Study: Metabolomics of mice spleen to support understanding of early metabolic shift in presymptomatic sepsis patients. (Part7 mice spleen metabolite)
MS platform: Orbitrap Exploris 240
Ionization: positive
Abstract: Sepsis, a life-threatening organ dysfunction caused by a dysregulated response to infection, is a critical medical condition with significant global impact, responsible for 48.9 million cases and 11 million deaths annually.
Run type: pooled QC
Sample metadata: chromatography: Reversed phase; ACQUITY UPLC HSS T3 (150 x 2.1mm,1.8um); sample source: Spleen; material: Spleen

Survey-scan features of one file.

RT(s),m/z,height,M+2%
344,768.441,1.8e6,-
344,783.845,1.8e6,-
344,778.249,1.7e6,-
344,318.202,1.5e6,-
344,783.644,1.4e6,-
344,778.651,1.3e6,-
344,767.839,1.2e6,-
344,784.045,1.2e6,-
344,768.642,1.0e6,-
344,784.246,7.9e5,-
344,778.049,7.9e5,-
344,406.274,7.4e5,-
344,783.444,6.7e5,-
344,562.315,6.5e5,-
344,972.560,5.4e5,-
344,786.648,4.1e5,-
344,565.260,3.8e5,-
344,640.367,3.8e5,-
344,213.160,3.7e5,-
344,648.709,3.7e5,-
344,430.302,3.7e5,-
344,972.310,3.1e5,-
344,171.113,2.8e5,-
344,72.081,2.8e6,-
344,960.048,2.5e6,-
344,959.798,2.1e6,-
344,268.127,1.6e6,-
344,229.118,1.5e6,-
344,225.121,1.5e6,-
344,960.550,1.2e6,-
344,959.547,1.1e6,-
344,317.161,8.9e5,-
344,104.071,8.9e5,-
344,654.029,6.2e5,-
344,228.134,6.1e5,-
344,630.350,5.1e5,-
344,475.746,4.3e5,-
344,346.197,3.9e5,-
344,352.198,3.5e5,-
344,212.092,3.4e5,-
344,450.260,3.2e5,-
344,200.139,3.2e5,-
344,486.733,2.9e5,-
345,607.327,2.8e6,-
345,442.518,2.6e6,-
345,596.681,1.8e6,-
345,65.522,1.5e6,-
345,666.717,1.2e6,-
345,384.772,1.1e6,-
345,606.991,1.1e6,-
345,65.559,8.7e5,-
345,804.054,7.7e5,-
345,803.853,7.5e5,-
345,652.709,7.2e5,-
345,373.281,6.9e5,-
345,443.019,6.0e5,-
345,614.654,5.9e5,-
345,810.642,5.5e5,-
345,485.235,5.0e5,-
345,308.158,4.4e5,-
345,256.850,4.3e5,-
345,88.874,3.4e5,-
345,416.287,2.9e5,-
345,803.064,2.9e5,-
346,582.300,1.5e6,-
346,666.550,1.1e6,-
346,788.450,9.5e5,-
346,804.255,9.4e5,-
346,788.249,8.6e5,-
346,666.884,6.8e5,-
346,788.650,6.5e5,-
346,810.843,5.6e5,-
346,810.242,5.6e5,-
346,802.663,5.5e5,-
346,810.441,5.5e5,-
346,802.462,5.4e5,-
346,360.870,5.4e5,-
346,804.456,5.4e5,-
346,788.851,5.4e5,-
346,425.222,4.7e5,-
346,233.095,4.3e5,-
346,788.048,4.2e5,-
346,666.383,4.1e5,-
346,456.293,3.9e5,-
346,802.863,3.8e5,-
346,494.265,3.1e5,-
346,316.187,3.1e5,-
346,802.262,3.0e5,-
346,162.076,1.1e6,-
346,283.126,8.8e5,-
346,275.124,8.3e5,-
346,311.124,4.8e5,-
346,466.751,2.9e5,-
347,595.325,1.7e6,-
347,412.219,9.4e5,-
347,360.213,6.1e5,-
347,401.287,4.7e5,-
347,393.225,4.3e5,-
347,567.294,3.8e5,-
347,571.314,3.0e5,-
